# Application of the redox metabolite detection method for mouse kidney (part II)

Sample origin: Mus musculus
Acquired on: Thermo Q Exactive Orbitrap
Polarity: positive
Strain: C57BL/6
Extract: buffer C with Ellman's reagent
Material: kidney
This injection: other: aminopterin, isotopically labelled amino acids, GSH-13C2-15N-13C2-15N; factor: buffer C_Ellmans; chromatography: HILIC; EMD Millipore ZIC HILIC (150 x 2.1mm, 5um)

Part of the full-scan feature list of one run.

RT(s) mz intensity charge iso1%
171 433.127 1.5e5 - -
171 202.108 1.3e5 - -
171 816.701 1.1e5 - -
171 799.669 9.0e4 - -
173 196.154 9.1e5 - -
173 295.169 7.0e5 - -
173 402.132 5.0e5 1 21
173 89.060 4.7e5 - -
173 133.086 2.5e5 - -
173 164.038 2.4e5 - -
173 248.168 1.8e5 - -
173 772.526 1.4e5 - -
173 874.785 1.4e5 - -
173 169.097 1.3e5 - -
173 320.243 1.2e5 - -
174 269.095 5.7e5 - -
174 544.458 5.1e5 - -
174 116.107 1.5e5 - -
174 198.113 1.4e5 - -
174 205.086 1.3e5 - -
174 267.207 1.2e5 - -
174 150.112 1.1e5 - -
174 228.048 1.1e5 - -
174 448.291 1.0e5 - -
174 152.071 9.1e4 - -
176 206.139 4.5e5 - -
176 144.102 2.4e5 - -
176 258.070 2.0e5 - -
176 223.092 1.8e5 - -
176 110.024 1.7e5 - -
176 452.109 1.4e5 - -
176 227.066 1.4e5 - -
177 432.123 6.0e5 - -
177 298.096 4.5e5 - -
177 192.069 2.7e5 - -
177 178.123 2.4e5 - -
177 189.059 2.2e5 - -
177 100.076 1.6e5 - -
177 204.069 1.6e5 - -
177 413.324 1.6e5 - -
177 372.066 1.3e5 - -
177 162.099 1.1e5 - -
177 692.559 1.0e5 - -
177 354.285 8.3e4 - -
179 180.065 7.6e5 1 13
179 206.066 6.6e5 - -
179 158.081 3.0e5 - -
179 105.033 2.0e5 - -
179 105.954 1.7e5 - -
179 436.160 1.5e5 - -
179 134.081 1.3e5 - -
179 247.108 1.3e5 - -
179 117.139 1.2e5 - -
179 185.117 1.1e5 - -
179 292.165 1.1e5 - -
179 169.123 1.0e5 - -
180 127.112 3.6e5 - -
180 149.013 2.9e5 - -
180 436.342 2.5e5 - -
180 167.107 2.4e5 - -
180 902.816 1.9e5 - -
180 116.071 1.7e5 - -
180 374.063 1.5e5 - -
180 311.115 1.3e5 - -
180 183.078 1.2e5 - -
180 234.077 9.8e4 - -
182 233.915 4.1e5 - -
182 168.077 9.3e4 - -
183 417.021 3.0e5 - -
183 190.050 1.6e5 - -
183 248.185 1.6e5 - -
183 137.071 1.3e5 - -
183 144.138 1.1e5 - -
185 235.913 3.8e5 - -
185 185.165 1.6e5 - -
185 186.149 1.5e5 - -
185 121.966 1.3e5 - -
185 290.207 1.1e5 - -
185 118.086 1.0e5 - -
186 366.212 7.7e5 1 19
186 103.956 2.5e5 - -
186 813.548 1.0e5 - -
188 275.106 2.1e5 - -
188 304.212 1.9e5 - -
188 338.181 1.7e5 - -
188 492.405 1.5e5 - -
188 157.134 1.3e5 - -
188 343.136 1.1e5 - -
188 143.154 9.4e4 - -
188 242.118 9.0e4 - -
188 208.154 7.6e4 - -
189 102.055 4.7e5 - -
189 123.048 3.2e5 - -
189 123.064 2.8e5 - -
189 416.265 1.7e5 - -
189 878.813 1.2e5 - -
189 930.848 1.1e5 - -
189 746.570 9.0e4 - -
189 617.168 8.8e4 - -
191 245.149 4.7e5 - -
191 127.050 4.3e5 - -
191 253.191 4.0e5 - -
191 268.960 3.7e5 - -
191 238.020 2.6e5 - -
191 330.227 2.4e5 - -
191 455.179 1.7e5 - -
191 258.170 1.4e5 - -
191 369.351 1.3e5 - -
191 371.316 1.1e5 - -
191 84.509 1.0e5 - -
191 719.577 7.3e4 - -
192 876.800 2.3e5 1 37
192 260.149 1.4e5 - -
192 904.830 1.4e5 - -
192 83.060 1.4e5 - -
192 170.118 1.4e5 - -
192 151.112 1.2e5 - -
192 178.131 1.1e5 - -
192 127.075 9.6e4 - -
192 86.060 8.3e4 - -
193 203.139 5.3e5 - -
193 79.041 5.0e5 - -
193 80.049 2.9e5 - -
193 145.170 1.9e5 - -
193 273.253 1.4e5 - -
193 235.119 1.3e5 - -
193 220.133 1.0e5 - -
193 408.273 8.1e4 - -
195 123.061 7.1e5 - -
195 123.093 4.8e5 - -
195 154.050 3.0e5 - -
195 448.363 2.0e5 - -
195 107.070 1.8e5 - -
195 128.071 1.6e5 - -
195 167.093 1.5e5 - -
195 850.784 1.3e5 - -
195 97.991 1.3e5 - -
195 636.166 1.2e5 - -
195 387.078 9.8e4 - -
195 90.055 9.0e4 - -
196 170.092 6.4e5 - -
196 130.086 5.2e5 - -
196 120.066 3.7e5 - -
196 505.982 3.4e5 1 26
196 154.097 3.3e5 - -
196 136.039 2.8e5 - -
196 124.097 2.2e5 - -
196 269.149 1.6e5 - -
196 482.906 1.3e5 - -
196 285.200 1.2e5 - -
196 117.091 9.9e4 - -
196 246.097 9.3e4 - -
196 136.105 8.5e4 - -
196 149.042 7.7e4 - -
198 516.426 6.5e5 - -
198 244.154 5.7e5 - -
198 262.165 4.7e5 - -
198 131.016 3.6e5 - -
198 551.000 3.0e5 - -
198 307.223 3.0e5 - -
198 178.053 2.6e5 - -
198 572.489 2.3e5 1 40
198 464.374 1.9e5 - -
198 252.109 1.7e5 - -
198 150.058 1.6e5 - -
198 416.373 1.3e5 - -
198 250.128 1.3e5 - -
198 845.180 1.1e5 - -
198 368.228 1.1e5 - -
198 169.122 1.1e5 - -
198 76.039 1.0e5 - -
198 156.066 9.1e4 - -
198 199.108 9.0e4 - -
199 146.081 8.2e5 - -
199 161.092 5.9e5 - -
199 302.196 5.6e5 1 18
199 188.092 3.7e5 - -
199 472.916 3.5e5 - -
199 144.065 2.7e5 - -
199 251.090 2.5e5 - -
199 438.093 1.8e5 - -
199 308.160 1.8e5 - -
199 220.137 1.6e5 - -
199 204.123 1.5e5 - -
199 149.117 1.4e5 - -
199 176.038 1.3e5 - -
199 171.186 1.2e5 - -
199 264.107 1.0e5 - -
199 314.196 9.7e4 - -
199 476.395 9.1e4 - -
199 81.729 8.0e4 - -
201 304.300 2.0e5 - -
201 575.987 1.5e5 - -
201 318.227 1.3e5 - -
201 409.183 1.3e5 - -
201 192.087 1.1e5 - -
202 74.098 9.2e4 - -
204 428.189 4.4e5 1 22
204 136.062 3.4e5 - -
204 141.066 3.0e5 - -
204 428.121 2.0e5 - -
204 120.056 1.3e5 - -
204 326.207 8.5e4 - -
204 611.185 8.2e4 - -
205 233.092 9.7e5 1 17
205 278.150 5.9e5 - -
205 900.859 1.7e5 - -
205 445.937 1.6e5 - -
205 191.121 1.3e5 - -
205 380.191 1.2e5 - -
205 332.218 1.1e5 - -
205 287.160 1.1e5 - -
205 300.289 9.6e4 - -
205 718.574 8.6e4 - -
207 532.015 4.6e5 - -
207 263.102 4.2e5 - -
207 502.040 2.2e5 - -
207 268.202 1.6e5 - -
207 130.065 1.3e5 - -
207 234.134 9.2e4 - -
207 482.324 9.2e4 - -
207 306.987 8.8e4 - -
207 286.139 8.3e4 - -
208 873.923 5.4e5 1 32
208 382.207 2.3e5 - -
208 868.888 2.2e5 - -
208 266.138 1.8e5 - -
208 270.060 1.5e5 - -
208 177.106 1.2e5 - -
208 100.076 1.1e5 - -
209 139.050 7.2e5 - -
209 116.071 5.7e5 - -
209 410.940 4.9e5 1 20
209 440.943 2.4e5 - -
209 253.118 2.3e5 - -
209 523.956 1.7e5 - -
209 288.180 1.5e5 - -
209 111.493 1.4e5 - -
209 172.170 1.1e5 - -
209 445.726 1.1e5 - -
209 130.050 1.0e5 - -
209 261.242 9.7e4 - -
209 141.091 9.2e4 - -
209 283.201 9.0e4 - -
209 689.558 8.6e4 - -
211 233.149 5.1e5 - -
211 488.395 4.3e5 - -
211 836.915 3.0e5 - -
211 147.076 2.3e5 - -
211 281.149 2.3e5 - -
211 524.234 1.5e5 - -
211 392.288 1.3e5 - -
211 240.142 1.1e5 - -
211 169.086 1.0e5 - -
211 399.347 8.2e4 - -
211 135.080 7.1e4 - -
212 417.114 5.9e5 - -
212 125.096 5.9e5 - -
212 121.040 5.2e5 - -
212 449.969 4.7e5 - -
212 351.169 1.4e5 - -
212 294.144 1.3e5 - -
212 253.143 1.0e5 - -
212 850.783 9.5e4 - -
212 221.153 7.6e4 - -
212 81.730 6.4e4 - -
214 475.952 1.8e5 - -
214 195.076 1.3e5 - -
214 304.212 1.2e5 - -
214 149.117 1.1e5 - -
214 742.534 8.3e4 - -
214 242.113 7.1e4 - -
215 445.946 5.3e5 - -
215 143.107 2.0e5 - -
215 374.228 1.5e5 - -
215 396.187 8.0e4 - -
217 239.175 8.3e5 1 14
217 319.138 6.5e5 1 16
217 379.238 3.3e5 1 27
217 459.975 1.3e5 - -
217 354.176 1.2e5 - -
217 463.146 9.4e4 - -
217 127.075 8.8e4 - -
217 240.036 8.7e4 - -
218 229.154 3.4e5 - -
218 167.081 2.6e5 - -
218 489.398 1.4e5 - -
218 114.128 1.2e5 - -
218 774.542 8.8e4 - -
218 215.158 6.9e4 - -
220 160.133 5.8e5 - -
220 306.111 5.5e5 1 11
220 231.134 4.8e5 - -
220 841.950 1.7e5 - -
220 286.103 1.4e5 - -
220 154.061 1.3e5 - -
220 730.166 1.1e5 - -
220 241.154 8.8e4 - -
220 371.315 7.9e4 - -
220 115.075 6.2e4 - -
221 413.137 5.6e5 - -
221 265.121 5.0e5 - -
221 142.086 2.4e5 - -
221 388.232 1.5e5 - -
221 421.960 1.2e5 - -
221 332.206 1.0e5 - -
221 149.071 9.7e4 - -
221 151.061 9.5e4 - -
221 162.022 8.8e4 - -
223 473.320 8.5e4 - -
224 297.144 7.6e5 - -
224 377.145 5.9e5 1 22
224 222.079 3.0e5 - -
224 100.039 7.7e4 - -
224 199.071 6.4e4 - -
225 414.141 1.3e5 - -
225 180.110 1.1e5 - -
225 336.023 7.9e4 - -
225 262.165 7.3e4 - -
227 113.071 3.7e5 - -
228 240.102 6.5e5 1 17
228 169.061 2.0e5 - -
228 127.087 1.6e5 - -
228 168.065 1.3e5 - -
228 128.071 1.2e5 - -
228 160.120 6.8e4 - -
228 90.658 6.3e4 - -
231 415.038 2.1e5 - -
231 232.142 2.0e5 - -
231 232.167 1.4e5 - -
231 185.165 9.0e4 - -
233 131.034 4.3e5 - -
233 492.986 1.9e5 - -
233 310.165 1.4e5 - -
233 184.073 1.1e5 - -
233 208.191 1.1e5 - -
233 192.168 1.1e5 - -
233 131.162 9.8e4 - -
233 221.096 9.1e4 - -
233 174.076 8.6e4 - -
233 183.078 8.2e4 - -
233 252.034 6.2e4 - -
234 118.123 2.6e5 - -
234 414.979 2.4e5 - -
234 172.170 8.5e4 - -
234 134.060 7.8e4 - -
236 150.112 8.3e5 1 7
236 257.076 7.3e5 - -
236 143.081 1.9e5 - -
236 298.148 1.3e5 - -
236 255.134 9.8e4 - -
236 241.093 8.5e4 - -
236 215.066 6.9e4 - -
237 158.118 1.1e5 - -
237 200.184 1.1e5 - -
237 137.046 9.6e4 - -
237 399.347 9.0e4 - -
237 261.242 7.8e4 - -
238 261.144 3.2e5 - -
238 445.035 1.4e5 - -
238 102.091 7.8e4 - -
238 185.117 7.2e4 - -
240 212.102 4.3e5 - -
240 233.151 1.1e5 - -
240 113.034 1.1e5 - -
240 115.075 1.0e5 - -
241 418.009 7.1e5 - -
241 413.952 3.5e5 - -
243 414.236 3.8e5 - -
243 139.112 1.2e5 - -
243 90.107 1.1e5 - -
243 135.080 9.3e4 - -
243 179.063 8.9e4 - -
244 294.100 5.3e5 - -
244 258.080 1.1e5 - -
244 73.028 1.1e5 - -
246 379.971 3.9e5 - -
246 396.980 3.5e5 - -
246 818.930 1.9e5 - -
246 205.086 9.1e4 - -
246 82.314 7.3e4 - -
246 71.013 6.6e4 - -
247 103.500 4.6e5 - -
247 276.180 3.7e5 - -
247 90.108 1.2e5 - -
247 230.139 8.6e4 - -
247 91.769 7.1e4 - -
249 197.128 1.5e5 - -
249 252.997 7.8e4 - -
249 239.148 6.1e4 - -
250 226.097 1.0e5 - -
250 82.315 8.0e4 - -
250 98.984 7.7e4 - -
250 322.295 6.3e4 - -
250 170.081 6.2e4 - -
251 417.997 7.1e5 - -
251 444.031 6.3e5 - -
251 89.997 4.3e5 - -
251 415.973 3.3e5 - -
251 89.995 3.1e5 - -
